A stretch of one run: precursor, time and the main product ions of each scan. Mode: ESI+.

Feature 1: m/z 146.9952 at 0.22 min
70.066:5 72.081:16 84.044:16 84.081:100

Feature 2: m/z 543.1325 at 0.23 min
169.987:2 180.904:4 185.958:3 196.877:6 201.933:27 203.929:6 207.012:2 210.894:2 212.852:6 214.844:2 222.983:3 223.026:2 226.872:2 238.889:3 243.945:5 245.948:2 280.090:2 281.069:2 320.972:2 348.017:4 363.985:27 365.105:43 365.980:4 366.107:5 543.132:100

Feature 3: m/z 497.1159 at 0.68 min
130.034:5 130.047:9 136.061:100 137.062:5 159.054:5 177.031:11 184.096:7 230.112:5 231.043:7 243.040:6 261.124:10 262.134:5 292.088:6 293.099:16 335.084:7 348.069:14 428.038:8 437.154:11 438.153:7

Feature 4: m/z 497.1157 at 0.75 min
130.051:8 136.061:100 137.064:12 159.058:8 175.053:5 177.033:13 184.099:3 231.041:6 259.113:3 261.126:9 292.092:6 293.098:10 306.077:3 334.126:4 335.087:3 341.087:4 348.068:16 349.072:3 428.040:9 437.154:19 438.150:3

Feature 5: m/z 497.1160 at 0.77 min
84.044:4 130.049:13 131.047:6 136.061:100 137.066:5 142.086:4 159.058:3 177.033:15 184.097:5 231.042:7 259.109:4 261.126:11 293.097:11 306.074:4 334.124:4 335.083:7 341.092:3 348.070:14 428.034:10 437.149:15 438.154:4

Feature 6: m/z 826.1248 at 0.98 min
188.071:25 189.076:4 205.097:14 622.029:100 623.031:11 624.025:4

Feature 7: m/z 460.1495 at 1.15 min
136.061:100 137.066:6 145.032:7 298.112:5 327.128:6 413.180:14 457.164:10

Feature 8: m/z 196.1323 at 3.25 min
91.055:7 107.050:15 107.070:7 108.079:6 109.066:8 109.100:8 125.083:21 126.091:5 135.041:16 136.112:14 148.076:7 150.091:21 152.105:10 154.121:17 166.088:14 167.091:18 178.123:6 196.133:100

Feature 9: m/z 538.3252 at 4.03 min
148.003:100 149.004:4 149.997:7 395.256:6 484.250:15 485.256:6 502.257:34 503.260:12 518.226:3 520.270:15 521.270:4

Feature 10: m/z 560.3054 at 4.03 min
89.060:38 102.066:34 133.085:79 155.101:31 506.230:44 512.247:37 524.242:100 536.242:32 557.244:34 558.239:38

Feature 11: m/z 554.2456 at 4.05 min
148.001:1 500.214:1 518.219:3 519.228:2 536.237:23 537.239:7 538.244:2 539.248:1 545.240:1 545.739:2 546.239:1 554.246:100

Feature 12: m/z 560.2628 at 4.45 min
166.091:5 242.008:7 337.250:8 506.231:8 524.247:8 554.247:12 557.246:6 558.238:9 560.261:100

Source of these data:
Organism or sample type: Mus musculus
Instrument: impact
Preparation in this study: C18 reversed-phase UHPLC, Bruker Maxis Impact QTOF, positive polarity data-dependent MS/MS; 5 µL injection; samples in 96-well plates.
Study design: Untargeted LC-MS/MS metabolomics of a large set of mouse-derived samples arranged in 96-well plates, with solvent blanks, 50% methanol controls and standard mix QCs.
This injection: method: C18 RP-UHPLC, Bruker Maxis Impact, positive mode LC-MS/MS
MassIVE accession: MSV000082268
